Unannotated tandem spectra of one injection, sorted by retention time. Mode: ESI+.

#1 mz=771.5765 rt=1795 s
s >50%: 343.2646 | m 15-50%: 355.2603; 361.2700; 373.2745; 391.2860; 379.2791; 374.2820; 309.2604; 344.2612; 392.2867; 325.2501 | w <15%: 771.5816; 769.5498; 356.2570; 769.4359; 657.3799; 357.2571; 376.2975; 159.1193; 423.2732; 356.2917; 163.1426; 443.2838; 369.2650; 251.1691; 266.2798; 299.1718; 381.2609

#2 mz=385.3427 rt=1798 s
s >50%: 385.3434 | m 15-50%: 324.3148; 147.1108; 323.3101; 354.0508; 137.1432; 303.1381; 190.0875; 348.1046; 358.2010; 275.2116; 274.1307; 238.1940; 263.1682; 136.0648; 361.1499; 366.2351; 224.0900; 346.1671; 369.2541; 195.0847; 135.1248; 338.2257; 343.2285; 347.4297; 378.1806; 243.1356; 317.2350

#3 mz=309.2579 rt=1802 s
s >50%: 309.2533; 145.0993; 307.3269 | m 15-50%: 289.6974; 147.1122; 159.1186; 236.2372; 258.1469; 271.1660; 251.0584; 286.1883; 299.1617; 121.0778; 121.1041; 223.1535; 86.0976; 201.1681; 225.1600; 133.1008; 213.0959; 214.2178; 215.2172; 307.2672; 118.9236; 161.1376; 215.0685; 143.0818; 146.1034

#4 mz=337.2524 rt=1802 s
s >50%: 337.2483; 335.2188 | m 15-50%: 335.3354; 306.1528; 274.1489; 260.1892; 184.1041; 263.1161; 68.9177; 125.0927; 313.1050; 314.2143; 325.1552; 306.1772; 315.1808; 134.0936; 188.1107; 218.1588; 205.1684; 251.1493; 275.8752; 247.1956; 314.1614; 233.1453; 301.2116; 315.6823; 309.1068; 267.0723

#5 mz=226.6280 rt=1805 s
s >50%: 147.0785; 204.1785; 178.1130; 202.7660; 214.2353; 131.0783; 187.1438; 145.0742; 153.9624; 119.0841 | m 15-50%: 142.9695; 161.0794; 186.0926; 203.1116; 186.1468; 215.2523

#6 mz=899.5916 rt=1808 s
s >50%: 413.2660 | m 15-50%: 414.2690; 509.2962; 507.2708; 507.2011; 299.2591; 392.2826 | w <15%: 511.3410; 427.2497; 703.8289; 169.0452; 142.0210; 508.2201; 459.3054; 195.0060; 289.0857; 421.2547; 508.3142; 440.2760; 480.7726; 393.2815; 819.5300; 205.2024; 412.2837; 511.2970; 127.1133; 605.3737; 164.0097

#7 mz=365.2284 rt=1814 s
s >50%: 363.2120; 365.2327; 309.2665; 363.2682 | m 15-50%: 131.0930; 354.2082; 111.0777; 209.1091; 214.9169; 297.1339; 347.2549; 336.2103; 343.7298; 344.7061; 107.0472; 146.0746; 185.0848; 342.1207; 176.0227; 285.2203; 331.1945; 353.1835; 328.1362; 301.1805; 324.0070; 347.1891; 353.1462; 322.3805

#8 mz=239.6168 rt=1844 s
s >50%: 136.9299; 172.9564 | m 15-50%: 232.1474; 203.9597; 204.0364; 154.9438; 226.0798; 176.9392; 221.1204; 205.2082; 154.1277; 118.9201; 167.0336; 188.0370; 209.0573; 230.1160; 215.1209; 223.0524; 176.9657; 86.0810; 190.9603; 221.0021; 187.0186

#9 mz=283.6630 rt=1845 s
s >50%: 272.1555; 210.9618; 258.1318; 254.1339; 249.1197; 136.9375; 118.9192; 228.9723; 154.9511; 274.1275; 233.1361 | m 15-50%: 196.1221; 236.0751; 162.0777; 165.1118; 228.1385; 281.1247; 112.9865; 161.0112; 193.0903; 202.2226; 214.9640; 217.0881; 194.1389; 225.1152; 59.0647; 97.1215; 168.1379

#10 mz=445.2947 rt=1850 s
s >50%: 445.2922 | m 15-50%: 443.3523; 387.2494; 201.1634; 301.2544; 443.2931; 142.9478; 231.1756; 425.3365; 121.1017; 199.0201; 213.1711; 270.1908; 427.3096; 429.3305; 243.2084; 355.2563; 257.1220; 291.1880; 309.1308; 313.0904; 384.3068; 406.3296; 443.7776; 203.1821; 269.1818; 389.8855; 395.3542

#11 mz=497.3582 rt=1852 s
s >50%: 495.3329; 494.3310; 480.2717 | m 15-50%: 463.3275; 437.3361; 105.0752; 459.3087; 476.8179; 193.1178; 187.1409; 429.7740; 174.8059; 465.7898; 110.9750; 48.0367; 177.1297; 194.9653; 248.9462; 239.2416; 457.2793; 184.1715; 195.0028; 333.1509; 97.0960; 140.0835; 423.3225; 480.3249; 157.0867

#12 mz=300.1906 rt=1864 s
s >50%: 253.1601; 288.6994; 288.1866; 185.1251; 192.1166; 279.1806; 244.1527; 146.1049; 235.1568; 256.1727; 141.0499; 240.1557; 297.6980; 156.0689; 220.1071; 249.2692; 279.1541; 290.1709; 231.1394; 282.2644; 199.1380; 234.1114; 258.1565; 247.1577; 289.0847; 250.1710; 271.1460; 238.1600

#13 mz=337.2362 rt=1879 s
s >50%: 337.2350; 335.2184 | w <15%: 98.9769; 330.1563; 145.1029; 281.2548; 212.1709; 248.1532; 171.9625; 216.2277; 129.0758; 319.1007; 147.1218; 196.9584; 281.3015; 329.1779; 335.3322; 173.0228; 216.1487; 314.1226; 188.1461; 223.0732; 137.0012; 225.1779; 255.9853; 299.1548; 304.2353; 297.7464

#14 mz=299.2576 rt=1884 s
s >50%: 295.1610; 279.2297; 256.1436; 283.1537; 266.0133; 271.0534; 297.2421; 173.1326; 284.0293 | m 15-50%: 139.1108; 280.2251; 139.0757; 218.1469; 277.1447; 187.0892; 267.1599; 249.1501; 147.1362; 133.1014; 203.0490; 122.9931; 143.0859; 161.0490; 210.0790; 247.1704; 255.2000; 117.0552; 249.2380

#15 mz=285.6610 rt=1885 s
s >50%: 275.1462; 224.1268; 272.1803 | m 15-50%: 255.1198; 245.1239; 274.1306; 227.1347; 259.1796; 159.1150; 251.0884; 103.0770; 267.2020; 215.1225; 192.1794; 200.1298; 233.1481; 149.1349; 193.0321; 203.2020; 223.1265; 132.0680; 236.0902; 135.1139; 273.1797; 152.9523; 151.1672; 273.1208; 135.0739

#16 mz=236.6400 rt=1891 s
s >50%: 225.1317; 234.1380; 216.1245 | m 15-50%: 167.0390; 188.1163; 161.0717; 136.9302; 232.1174; 174.1443; 161.1300; 211.0258; 147.0039; 197.1044; 128.0501; 156.0842; 179.1017; 204.1190; 228.1088; 110.1159; 204.9095; 207.1257; 177.1114; 219.0587; 204.0991; 174.0288; 201.1639

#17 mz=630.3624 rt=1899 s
s >50%: 300.0770; 337.2245 | m 15-50%: 355.2619; 89.9950; 437.1927; 287.1483; 334.2078; 423.1915; 468.1820; 439.3403; 628.3522; 561.8460; 563.3033; 627.4668; 117.0574; 279.1809; 307.2321; 312.0466; 165.1220; 179.0535; 123.1193; 468.2810; 521.0851; 196.9499; 273.1965; 430.6937; 464.3178; 473.2888

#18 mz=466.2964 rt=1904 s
s >50%: 325.2762; 259.1147; 355.2628; 455.5294; 466.2915 | m 15-50%: 326.2737; 185.9651; 230.0436; 326.3089; 332.1827; 451.3244; 192.1851; 286.1008; 145.0957; 195.1237; 217.1058; 225.1600; 324.3328; 325.0709; 201.1637; 393.1872; 294.2843; 315.6681; 171.0849; 381.3117; 195.0848; 294.9772; 302.0058

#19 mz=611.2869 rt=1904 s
s >50%: 611.2894; 609.3868; 414.2633 | m 15-50%: 609.3441; 357.2948; 579.2866; 587.2245; 607.9111; 360.7119; 379.6711; 280.7249; 221.0761; 205.2042; 326.1078; 278.8125; 505.2394; 177.1556; 202.1096; 335.2206; 465.7117; 517.0038; 462.7213; 540.2776; 581.8306; 185.0957; 203.1881; 287.1680; 393.3686

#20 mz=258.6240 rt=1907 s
s >50%: 136.9287 | m 15-50%: 192.9604; 118.9184; 214.1069; 140.9278; 174.9472; 210.9659; 250.1584; 219.1141; 248.1358; 50.0135; 238.1539; 236.0932; 237.0994; 216.1133; 135.1177; 256.1122; 182.2201; 221.1467; 178.9404; 225.0851; 154.9424; 183.0882; 220.1336; 147.1144; 172.9550; 255.1426; 234.9366

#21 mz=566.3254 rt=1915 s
s >50%: 566.3253; 184.0741 | m 15-50%: 471.2967; 563.3378; 215.1935; 507.2470; 545.2095; 294.2121; 521.3615; 527.2013; 104.1073; 453.3310; 564.2319; 146.9762; 564.3806; 128.0610; 408.1714; 413.2893; 489.3495; 362.2917; 382.6752; 546.2068; 487.3432; 108.1071; 269.2252; 370.2105; 460.0255; 365.0104

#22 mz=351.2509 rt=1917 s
s >50%: 351.2507; 349.2320; 174.0495; 171.1134; 272.1227; 211.0051; 214.0779 | m 15-50%: 333.9824; 115.9799; 178.9496; 261.2227; 295.0588; 106.0660; 125.0014; 139.0756; 185.0035; 300.1493; 317.2844; 349.1935; 251.0620; 199.1184; 211.1669; 329.7298; 333.2024; 158.9914; 317.6670; 303.1850; 131.0895

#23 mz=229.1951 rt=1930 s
s >50%: 229.1915; 142.0840; 225.1458; 179.1014; 199.1110; 149.1329; 143.0812; 171.1135; 169.1062; 200.1019; 201.1637; 169.0623; 186.0898; 119.0819; 121.0428; 132.9127; 208.7670 | m 15-50%: 145.0981; 177.0794; 203.0293; 103.0509; 164.9534; 135.1156 | w <15%: 113.9291

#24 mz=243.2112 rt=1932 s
s >50%: 216.1290; 243.2150; 234.1387; 225.1327; 198.1153; 237.1395; 158.0727 | m 15-50%: 226.1247; 117.0768; 167.0876; 220.0661; 121.0997; 137.0617; 168.0760; 168.0296; 185.0631; 191.9040; 226.1725; 175.0820; 207.1252; 110.9959; 221.0879; 172.1033; 213.1626; 162.0777; 188.1161; 213.1075; 91.0544

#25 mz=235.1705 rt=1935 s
s >50%: 225.1352; 175.1560; 206.0982; 225.8351; 228.1388 | m 15-50%: 228.1088; 136.1207; 175.1218; 179.0937; 105.0692; 153.0608; 109.1083; 233.0909; 93.0654; 168.1330; 177.1347; 219.1735; 135.1204; 95.0885; 130.0379; 216.1313; 149.1380; 207.1186; 198.1101; 191.1860 | w <15%: 181.0629; 226.9840

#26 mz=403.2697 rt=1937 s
s >50%: 395.7889; 395.2811; 357.2753; 386.2768; 401.3132 | m 15-50%: 399.2664; 260.1758; 386.7739; 380.1004; 396.2123; 101.0540; 401.3823; 106.0638; 136.1166; 136.0646; 387.7769; 149.1204; 358.2954; 387.2870; 135.1084; 159.1113; 396.2841; 239.1366; 397.2614; 123.1165; 189.1015; 236.2275; 147.1139

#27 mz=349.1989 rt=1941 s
s >50%: 349.1963 | m 15-50%: 285.8047; 119.0493; 141.0737; 217.9943; 221.1528; 267.2379; 347.3408; 279.2574; 325.1747; 137.0500; 204.1357; 241.1461; 307.1519; 333.1799; 273.1209; 347.2570; 158.0801; 347.2306 | w <15%: 296.2214; 265.1551; 326.1327; 315.1876; 210.8464

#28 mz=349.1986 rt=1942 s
s >50%: 349.1938 | m 15-50%: 347.2053; 149.1305; 181.1698; 317.0616; 297.7877 | w <15%: 215.9939; 137.0432; 309.2571; 123.1035; 139.0570; 228.0545; 245.1242; 191.1006; 271.1334; 333.1988; 139.0734; 151.1185; 257.1065; 147.1219; 209.0171; 240.1869; 290.1545; 343.0813; 343.1722; 117.0661; 297.1875; 88.9868

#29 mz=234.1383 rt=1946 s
s >50%: 225.1308; 216.1322; 209.0885; 191.0836; 213.0926 | m 15-50%: 177.0846; 207.1351; 181.0436; 83.0964; 131.0871; 199.0537; 122.1059; 108.0864; 185.1034; 107.0820; 120.9922; 161.0690; 160.0812; 161.1320; 221.0520; 135.0876; 219.1728; 86.0402; 143.0881; 160.1215; 86.9705; 129.0620; 119.0817

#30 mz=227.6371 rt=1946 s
s >50%: 180.0577; 169.1680; 105.0709; 96.0933; 142.0600; 221.1407; 159.0840; 184.0957; 211.0974; 185.0412; 212.1381; 119.0795; 198.0171; 226.0047; 218.1437; 123.0680; 127.0549; 183.1715; 220.1365; 160.0536; 225.1327 | m 15-50%: 143.0500; 134.0933; 157.0142; 209.1805; 207.1780; 139.9986; 226.1362

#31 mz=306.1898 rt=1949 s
s >50%: 273.1276 | m 15-50%: 304.3020; 282.1321; 201.1606; 274.1291; 255.1204; 270.2300; 238.1576; 105.0119; 186.0950; 134.9745; 207.1295; 243.0114; 234.1424; 246.1455; 294.6850; 121.1061; 283.1620; 161.1296; 188.9787; 293.1015; 147.1192; 177.1295; 214.1448; 264.1189; 135.0530; 265.1258; 236.9678

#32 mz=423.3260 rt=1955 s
s >50%: 387.2792; 107.0842; 357.2793; 409.3087; 187.1517; 236.0353; 325.1638; 257.1121; 363.7543; 120.0864; 186.0978; 389.3084; 291.1305; 133.1121; 254.1496; 323.3091; 137.1361; 242.1568; 297.2237; 315.2229; 329.2390; 123.0484; 252.2659; 343.2615; 381.2493; 161.1374; 386.7706; 106.0292

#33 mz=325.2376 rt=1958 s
s >50%: 307.2263 | m 15-50%: 279.2296 | w <15%: 325.2352; 275.1291; 195.1387; 308.2290; 149.1304; 222.0852; 245.1488; 189.0975; 45.0459; 124.0893; 163.1553; 241.1553; 210.1568; 306.6781; 217.0798; 302.1991; 145.1052; 111.1132; 323.0696; 95.0922; 131.0873; 225.1329; 279.2626; 291.2018; 313.6785; 235.1380

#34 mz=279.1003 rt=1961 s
s >50%: 233.1330; 218.1527; 277.1768; 269.1362; 133.0616; 147.1168; 178.0915; 145.0213; 170.0797; 247.1265 | m 15-50%: 150.0691; 155.9820; 160.8622; 182.0994; 234.1431; 184.1147; 237.1485; 156.0665; 157.1040; 192.9630; 238.1386; 245.1390; 110.9162; 120.0929; 123.0857; 229.0672; 267.1174; 155.0571

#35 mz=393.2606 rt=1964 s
s >50%: 393.2581 | m 15-50%: 293.1663; 391.2983; 253.1031; 203.1001; 71.8772; 293.0948; 261.2068; 391.2392; 155.0093; 247.1736; 137.0663; 153.0999; 237.1302; 381.2455; 359.2946; 121.0602; 391.1393; 280.1885; 376.3268; 391.3540; 197.1202; 251.1345; 275.0988; 331.2083; 377.2415; 296.2658; 148.0687

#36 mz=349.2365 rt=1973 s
s >50%: 349.2328 | m 15-50%: 347.2195; 332.2270; 306.1662; 321.2242; 207.0136 | w <15%: 143.0001; 346.7218; 211.1379; 313.1678; 319.1215; 305.8392; 275.2014; 337.6996; 154.9976; 347.6740; 133.0546; 249.0745; 136.9335; 289.2537; 303.0602; 262.0781; 153.0948; 296.1184; 157.0466; 163.0789; 298.7280; 137.0592

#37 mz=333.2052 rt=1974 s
s >50%: 333.2040; 331.1873 | m 15-50%: 262.1426; 270.1418; 294.6900; 286.1980; 279.2373; 290.1880; 147.0855; 249.1119; 271.2410; 276.1358; 312.1799; 313.2700; 125.9970; 162.0548; 298.1889; 329.1703; 234.1237; 136.1250; 281.2578; 289.1490; 165.1295; 251.2138; 257.1412; 273.1569; 288.1592; 299.1786

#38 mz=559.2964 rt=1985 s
s >50%: 556.5138; 541.2961; 531.3064; 559.3009; 557.3052; 513.2996; 550.6657; 282.1089; 145.0285; 146.0600; 423.2978; 554.3160; 411.3354; 347.7411; 512.2760; 536.3419; 173.1456; 326.1686; 113.0689; 477.3823; 494.8567; 375.2320; 535.2372; 366.2046; 198.0089; 247.1704; 331.2119; 447.2237

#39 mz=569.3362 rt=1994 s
s >50%: 569.3339; 353.2031 | m 15-50%: 498.2623; 386.1845; 565.0085; 567.3638; 154.0906; 170.2069; 226.9897; 567.2816; 460.7813; 256.2335; 318.2913; 175.1215; 313.3020; 565.8406; 231.2092; 155.0944; 205.0374; 204.1329; 411.2172; 419.3105; 509.2723; 113.0986; 253.1902; 478.2997; 105.0895; 186.0192

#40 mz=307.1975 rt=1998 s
s >50%: 298.1736; 287.1656 | m 15-50%: 298.6763; 305.2059; 248.1523; 226.1446; 157.0567; 181.1027; 228.1233; 184.1148; 105.0690; 243.1385; 295.6948; 211.0947; 257.1511; 240.1990; 244.1426; 289.1694; 124.1203; 121.0993; 213.1145; 149.0527; 219.0347; 253.1900; 163.0740; 222.1445; 167.0515; 225.1091

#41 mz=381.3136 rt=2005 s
s >50%: 363.2908; 123.0426; 277.1379; 379.2613; 175.1529 | m 15-50%: 163.0682; 149.1351; 243.2068; 345.3053; 161.1347; 219.1907; 237.1699; 361.1875; 372.2527; 119.0861; 365.1891; 365.3097; 221.1379; 290.2455; 125.0836; 324.2787; 363.1514; 379.1970; 164.0759; 183.1232; 193.1674; 326.2008; 203.1765

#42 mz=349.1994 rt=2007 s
s >50%: 349.1972 | m 15-50%: 311.2631; 198.1232; 270.1609; 347.2191; 260.1339; 224.1341; 258.1334; 316.2009; 324.1635; 144.0791; 135.0528; 189.1260; 295.0309; 130.9960; 334.7307; 247.0855; 336.2239; 203.1761; 147.1094; 193.1229; 249.2155; 302.8798; 228.0448; 315.2399; 197.2091; 133.1049; 331.2039

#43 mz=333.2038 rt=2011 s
s >50%: 333.2036; 299.1852 | m 15-50%: 277.1469; 277.1654; 221.1352; 243.2163; 231.1366; 274.0485; 296.7214; 308.1830; 208.0961; 222.1239; 121.0603; 195.1153; 191.0345; 243.1549; 267.6998; 276.7444; 254.1339; 268.1359; 296.0060; 308.6876; 226.0350; 331.4112; 199.1186; 290.1950; 331.2857; 331.6791

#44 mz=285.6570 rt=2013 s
s >50%: 184.0712; 268.1469; 277.1548; 185.0795 | m 15-50%: 154.9425; 153.9378; 249.1567; 268.2599; 152.1960; 204.1075; 222.0204; 118.9388; 258.0431; 135.9166; 225.1601; 215.0365; 278.1490; 104.1062; 145.0647; 181.9576; 135.1157; 270.9855; 136.9258; 91.9809; 111.9428; 159.1120; 166.0484; 192.9637

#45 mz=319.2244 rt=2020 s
s >50%: 307.2031; 307.7008; 308.6945; 124.1227; 297.1944; 207.2186; 241.1741; 317.2082 | m 15-50%: 309.1208; 217.1293; 241.1309; 264.1541; 276.1330; 305.1621; 257.1735; 265.1449; 266.1811; 187.9744; 309.1838; 204.1444; 215.0061; 248.1514; 301.2635; 110.0803; 190.0273; 260.1989; 286.1144; 296.1532

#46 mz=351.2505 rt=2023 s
s >50%: 351.2510; 349.2306; 263.1223 | m 15-50%: 253.1078; 336.2064; 296.2008; 179.0321; 213.0448; 280.1452; 333.7935; 177.0211; 218.1498; 331.3010; 113.1070; 107.0862; 349.7090; 184.0689; 217.0763; 349.6644; 143.1001; 135.1155; 147.1145; 254.0482; 240.2360; 265.0676; 115.0502; 326.1614; 331.2770

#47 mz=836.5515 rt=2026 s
s >50%: 651.5337; 836.5583; 184.0713; 99.0791 | m 15-50%: 395.0689; 833.5416; 381.2623; 354.2903; 652.5471; 650.5002; 599.3128; 143.0954; 147.1194; 834.4986; 506.5988; 186.1358; 613.3157; 643.3893; 581.3268; 833.9378; 576.3324; 623.3678; 305.1306; 354.2117; 494.4234; 536.8625; 153.0532; 279.0946

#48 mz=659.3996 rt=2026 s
s >50%: 383.2800; 297.2458; 95.0864; 279.2285; 657.3117 | m 15-50%: 438.7782; 487.3510; 289.2236; 294.2194; 657.3876; 145.0573; 166.0713; 549.2669; 604.6745; 659.3996; 152.0487; 261.1072; 524.2719; 133.0984; 161.1348; 495.3125; 137.1362; 181.1215; 335.1901; 509.2562; 493.2568; 656.7786; 136.9220

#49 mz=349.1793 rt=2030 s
s >50%: 336.6925; 340.1678; 263.1259; 347.2167; 110.8849; 336.1846; 160.8522; 271.1117; 337.1882; 123.1100; 321.7380; 347.1702; 333.1508; 238.1541; 294.0590; 246.0307; 255.1015; 330.2537; 266.1533; 288.1897; 151.1102; 311.1831; 316.1486; 335.6743 | m 15-50%: 347.6700; 222.1297; 346.6925; 342.1609

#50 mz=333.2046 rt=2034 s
s >50%: 333.2025 | m 15-50%: 193.1869; 315.1453; 159.0667; 189.9668; 299.1753 | w <15%: 197.1006; 291.0355; 301.1562; 261.1425; 265.1259; 310.1317; 183.0856; 238.7866; 331.1906; 147.1097; 95.9765; 139.9964; 151.0744; 316.1450; 194.0945; 247.1611; 171.1172; 247.1954; 267.1241; 301.1976; 253.1236; 260.3141

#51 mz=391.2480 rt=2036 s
s >50%: 371.2991; 391.2461; 389.3081; 389.2345; 372.2927; 232.1595; 345.2133; 350.1593; 155.9846 | m 15-50%: 371.1862; 321.2425; 381.2572; 68.9144; 155.0671; 237.2191; 368.2662; 137.0594; 269.2245; 377.3305; 242.2497; 258.1724; 317.1394; 136.0625; 195.1125; 136.0208; 328.1757; 340.2657; 176.0622

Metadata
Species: Mus musculus
Instrument: maXis
Material: feces
Project: Autism MIA mouse model 20140808
